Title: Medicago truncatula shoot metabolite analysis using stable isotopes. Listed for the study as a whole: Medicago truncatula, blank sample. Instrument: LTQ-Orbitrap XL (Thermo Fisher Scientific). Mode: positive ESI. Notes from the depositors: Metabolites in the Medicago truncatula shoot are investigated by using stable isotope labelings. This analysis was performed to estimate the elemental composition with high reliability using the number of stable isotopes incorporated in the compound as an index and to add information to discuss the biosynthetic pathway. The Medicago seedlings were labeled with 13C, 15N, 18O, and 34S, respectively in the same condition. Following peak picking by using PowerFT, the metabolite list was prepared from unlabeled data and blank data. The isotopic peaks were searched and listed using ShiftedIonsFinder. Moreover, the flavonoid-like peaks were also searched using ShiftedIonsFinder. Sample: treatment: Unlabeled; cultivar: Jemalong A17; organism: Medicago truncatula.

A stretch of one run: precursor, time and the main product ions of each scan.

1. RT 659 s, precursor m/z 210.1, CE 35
dominant (over 60%): 192.9 | minor (5 to 25%): 175.1

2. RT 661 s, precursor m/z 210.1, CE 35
dominant (over 60%): 193.0 | minor (5 to 25%): 175.0

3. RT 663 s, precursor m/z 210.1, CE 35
dominant (over 60%): 192.9 | minor (5 to 25%): 175.0

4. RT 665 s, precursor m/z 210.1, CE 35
dominant (over 60%): 193.0 | minor (5 to 25%): 175.0

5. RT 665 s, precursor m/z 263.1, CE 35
dominant (over 60%): 245.1; 234.9 | major (25 to 60%): 202.1; 120.0; 219.1; 217.0; 183.1; 246.1 | minor (5 to 25%): 155.1; 199.1; 102.0; 156.2; 173.0; 128.0; 218.5; 84.1; 227.1; 205.2; 201.1; 146.1; 100.0; 118.0

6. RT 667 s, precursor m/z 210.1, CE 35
dominant (over 60%): 192.9 | minor (5 to 25%): 175.0 | trace (up to 5%): 195.2

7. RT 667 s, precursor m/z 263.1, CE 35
dominant (over 60%): 245.1 | major (25 to 60%): 234.9; 202.1; 219.1; 120.1; 217.0; 183.1 | minor (5 to 25%): 173.0; 199.2; 101.9; 155.1; 156.1; 246.1; 100.1; 205.2; 128.1; 84.1; 118.1 | trace (up to 5%): 201.1; 200.1; 146.1; 227.1

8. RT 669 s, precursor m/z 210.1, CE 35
dominant (over 60%): 193.0 | minor (5 to 25%): 175.0 | trace (up to 5%): 195.1; 182.2

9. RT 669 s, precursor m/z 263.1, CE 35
dominant (over 60%): 245.1 | major (25 to 60%): 120.1; 202.1; 219.2; 235.1; 217.0; 183.1; 246.2; 155.1 | minor (5 to 25%): 173.1; 156.1; 102.0; 199.1; 205.2; 130.1; 84.0; 128.1; 227.2; 100.1; 118.1; 234.4; 184.2

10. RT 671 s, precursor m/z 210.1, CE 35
dominant (over 60%): 192.9 | minor (5 to 25%): 175.1 | trace (up to 5%): 195.3; 182.2

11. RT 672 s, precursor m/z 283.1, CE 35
dominant (over 60%): 265.8 | minor (5 to 25%): 134.1 | trace (up to 5%): 264.7; 247.3; 104.1; 135.1; 211.2; 163.0; 267.0; 210.4; 239.2; 212.2

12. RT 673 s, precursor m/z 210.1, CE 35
dominant (over 60%): 192.9 | minor (5 to 25%): 175.0 | trace (up to 5%): 195.2; 182.1; 169.0

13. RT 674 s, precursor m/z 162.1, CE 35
dominant (over 60%): 116.0 | minor (5 to 25%): 144.0; 102.1; 120.1 | trace (up to 5%): 74.0

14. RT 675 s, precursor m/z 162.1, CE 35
dominant (over 60%): 116.0 | minor (5 to 25%): 144.0; 102.0; 120.1

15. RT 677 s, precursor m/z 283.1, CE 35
dominant (over 60%): 265.8 | minor (5 to 25%): 134.1 | trace (up to 5%): 211.2; 247.3; 264.6; 103.9; 163.1; 267.0; 135.2; 255.3; 210.3; 241.3; 268.3; 238.2; 212.2

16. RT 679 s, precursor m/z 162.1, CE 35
dominant (over 60%): 116.1 | minor (5 to 25%): 144.0 | trace (up to 5%): 102.0; 120.0

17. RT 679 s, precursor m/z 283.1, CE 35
dominant (over 60%): 265.8 | minor (5 to 25%): 134.1 | trace (up to 5%): 247.3; 211.2; 267.1; 264.7; 135.2; 104.1; 255.3; 237.2; 163.1; 241.3; 149.3; 95.1; 210.3; 240.6; 223.3; 268.2; 121.1; 239.2

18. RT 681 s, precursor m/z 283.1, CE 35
dominant (over 60%): 266.0 | major (25 to 60%): 265.2 | minor (5 to 25%): 134.1; 247.2; 211.2 | trace (up to 5%): 135.1; 255.2; 267.2; 163.1; 103.9; 238.3; 268.3; 210.2; 237.0; 227.4; 241.4; 212.4; 170.1; 95.1; 121.1; 269.2; 123.1

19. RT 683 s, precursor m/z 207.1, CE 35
dominant (over 60%): 162.1 | trace (up to 5%): 189.1; 165.1; 151.1; 161.2; 133.1; 179.0; 190.2; 145.1; 166.1

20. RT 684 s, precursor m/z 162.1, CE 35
dominant (over 60%): 116.0 | minor (5 to 25%): 144.0 | trace (up to 5%): 102.0; 120.0

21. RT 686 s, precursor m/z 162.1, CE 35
dominant (over 60%): 116.1 | minor (5 to 25%): 144.0; 120.2; 102.1 | trace (up to 5%): 74.1

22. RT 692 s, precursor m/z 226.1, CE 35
dominant (over 60%): 208.8 | minor (5 to 25%): 162.9 | trace (up to 5%): 180.2; 144.9

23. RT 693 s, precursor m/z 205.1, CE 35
dominant (over 60%): 188.2; 144.0 | major (25 to 60%): 159.0; 74.0; 120.1; 187.1 | minor (5 to 25%): 102.0; 181.8; 161.1; 177.1 | trace (up to 5%): 174.9; 118.1; 196.0; 149.1; 166.3; 163.2; 145.1; 169.1; 71.9; 160.4; 127.1; 190.0

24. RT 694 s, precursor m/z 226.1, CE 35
dominant (over 60%): 208.8 | minor (5 to 25%): 163.0 | trace (up to 5%): 180.2

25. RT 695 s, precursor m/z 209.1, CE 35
dominant (over 60%): 163.0 | major (25 to 60%): 188.6; 191.1 | minor (5 to 25%): 193.0; 197.4; 145.0; 151.1 | trace (up to 5%): 168.0; 167.1; 192.1; 181.2; 149.2; 190.3; 208.9; 133.1; 173.2; 153.1; 185.8; 139.1; 121.2; 164.1; 195.1

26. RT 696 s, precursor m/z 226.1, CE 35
dominant (over 60%): 208.9 | minor (5 to 25%): 163.0 | trace (up to 5%): 180.1

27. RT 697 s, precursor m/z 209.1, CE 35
dominant (over 60%): 163.0 | minor (5 to 25%): 191.1; 188.6; 193.0; 145.1; 197.4 | trace (up to 5%): 168.0; 151.1; 167.1; 192.3; 181.2; 153.1; 209.3; 149.1; 194.2; 135.2; 166.4; 133.1; 165.1; 164.0; 173.1; 139.1

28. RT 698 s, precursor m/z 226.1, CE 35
dominant (over 60%): 208.9 | minor (5 to 25%): 163.1 | trace (up to 5%): 180.1; 145.0

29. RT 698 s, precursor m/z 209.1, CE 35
dominant (over 60%): 162.9 | minor (5 to 25%): 191.1; 193.1; 188.5; 197.2; 144.9; 151.2; 167.1 | trace (up to 5%): 192.1; 181.2; 149.1; 168.0; 153.2; 209.0; 165.0; 185.9; 194.1; 173.2; 133.0; 135.2; 147.1; 139.0

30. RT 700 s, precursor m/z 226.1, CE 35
dominant (over 60%): 208.9 | minor (5 to 25%): 163.0 | trace (up to 5%): 180.1; 162.4
